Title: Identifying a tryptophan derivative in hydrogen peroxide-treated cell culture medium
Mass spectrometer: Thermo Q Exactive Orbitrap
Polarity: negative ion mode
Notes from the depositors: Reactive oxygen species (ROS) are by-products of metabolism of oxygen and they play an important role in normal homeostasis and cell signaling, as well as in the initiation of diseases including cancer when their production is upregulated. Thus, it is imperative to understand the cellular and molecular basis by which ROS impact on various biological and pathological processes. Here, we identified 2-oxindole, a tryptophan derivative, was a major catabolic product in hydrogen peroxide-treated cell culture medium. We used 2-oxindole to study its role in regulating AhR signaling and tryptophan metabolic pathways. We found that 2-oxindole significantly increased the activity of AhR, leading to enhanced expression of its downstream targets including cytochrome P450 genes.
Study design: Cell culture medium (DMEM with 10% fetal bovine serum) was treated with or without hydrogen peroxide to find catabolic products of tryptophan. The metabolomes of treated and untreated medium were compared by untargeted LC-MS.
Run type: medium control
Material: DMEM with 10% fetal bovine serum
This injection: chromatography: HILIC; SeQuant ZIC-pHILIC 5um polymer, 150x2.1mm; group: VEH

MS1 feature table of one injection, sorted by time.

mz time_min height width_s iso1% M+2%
217.0726 4.95 3.2e4 13 - -
146.0271 4.95 3.0e4 37 - -
221.1040 4.95 2.4e4 34 - -
124.0519 4.95 2.1e4 10 - -
117.0546 5.04 7.6e4 32 - -
213.0117 5.11 6.2e4 23 - -
168.9986 5.11 2.9e4 20 - -
121.0284 5.13 8.5e4 72 - -
93.0448 5.13 5.3e4 38 - -
146.0602 5.13 2.6e4 27 - -
143.0354 5.17 6.0e4 11 - -
94.9966 5.17 3.7e4 19 - -
156.9421 5.17 3.3e4 15 - -
202.1092 5.17 2.7e4 125 - -
248.9974 5.17 2.1e4 9 - -
106.0200 5.22 2.0e5 25 - -
254.1047 5.22 2.4e4 51 - -
137.0346 5.24 2.1e5 27 - -
85.0284 5.24 1.7e5 27 - -
91.0388 5.24 5.3e4 5 - -
206.0463 5.24 5.2e4 239 - -
93.0179 5.24 5.2e4 29 - -
105.0585 5.24 4.4e4 12 - -
184.9672 5.24 3.6e4 20 - -
272.0188 5.24 2.3e4 75 - -
325.1846 5.24 2.2e4 14 - -
119.1513 5.24 2.2e4 24 - -
151.0061 5.24 2.1e4 13 - -
82.0287 5.26 1.9e5 7 - -
122.0237 5.31 2.3e4 115 - -
186.0666 5.33 2.3e4 74 - -
204.9128 5.36 3.9e4 83 - -
194.0486 5.36 2.7e4 25 - -
162.0857 5.36 2.1e4 13 - -
91.0389 5.38 4.6e4 10 - -
106.0995 5.38 4.3e4 25 - -
108.0443 5.38 2.8e4 164 - -
217.0920 5.38 2.2e4 71 - -
83.0376 5.40 2.5e4 58 - -
132.0299 5.40 2.3e4 54 - -
154.0136 5.45 4.3e4 18 - -
106.0204 5.50 2.1e5 9 - -
249.0893 5.52 3.5e4 35 - -
122.0362 5.52 3.5e4 19 - -
106.0593 5.54 1.7e5 5 - -
165.9782 5.54 4.2e4 18 - -
168.0129 5.57 2.0e5 20 - -
206.0099 5.57 6.3e4 20 - -
204.0661 5.57 6.1e4 20 - -
164.0345 5.57 2.4e4 22 - -
268.0953 5.59 3.5e4 36 - -
358.8809 5.59 2.4e4 131 - -
273.1107 5.59 2.2e4 50 - -
201.0969 5.59 2.1e4 30 - -
117.0196 5.61 1.6e5 124 - -
107.0552 5.61 9.1e4 40 - -
143.0353 5.61 8.4e4 29 - -
119.0352 5.61 6.9e4 57 - -
178.0726 5.61 6.4e4 40 - -
123.0383 5.61 3.4e4 41 - -
185.0574 5.61 3.3e4 40 - -
135.0383 5.61 2.8e4 132 - -
141.0197 5.61 2.8e4 63 - -
109.0602 5.61 2.5e4 23 - -
119.0478 5.61 2.5e4 36 - -
271.9824 5.61 2.3e4 16 - -
178.0614 5.63 6.0e4 103 - -
154.0613 5.63 5.1e4 135 - -
79.0291 5.63 4.5e4 113 - -
205.1089 5.63 3.2e4 35 - -
173.0573 5.63 3.1e4 29 - -
245.1154 5.63 2.9e4 33 - -
217.0727 5.63 2.6e4 66 - -
124.0393 5.63 2.2e4 56 - -
355.0255 5.63 2.1e4 10 - -
298.9138 5.66 5.3e4 25 - -
250.9954 5.66 5.2e4 15 - -
417.9611 5.66 3.9e4 19 - -
179.0342 5.66 3.9e4 22 - -
73.5416 5.66 3.7e4 15 - -
250.0002 5.66 3.5e4 19 - -
136.9904 5.66 2.6e4 17 - -
114.0290 5.70 2.5e4 9 - -
217.1190 5.72 2.4e4 38 - -
146.0462 5.75 7.0e4 132 - -
199.0984 5.75 2.4e4 39 - -
294.1112 5.75 2.4e4 33 - -
242.1045 5.77 6.4e4 32 - -
89.0135 5.77 6.1e4 128 - -
94.0036 5.77 4.7e4 128 - -
93.0277 5.77 3.5e4 46 - -
149.0711 5.77 3.5e4 58 - -
206.0678 5.77 3.4e4 39 - -
187.1081 5.77 3.0e4 35 - -
259.0949 5.77 2.9e4 139 - -
109.0602 5.77 2.3e4 25 - -
207.0883 5.79 4.9e4 29 - -
126.0298 5.79 4.5e4 125 - -
266.0896 5.79 4.0e4 20 - -
213.0778 5.79 3.7e4 35 - -
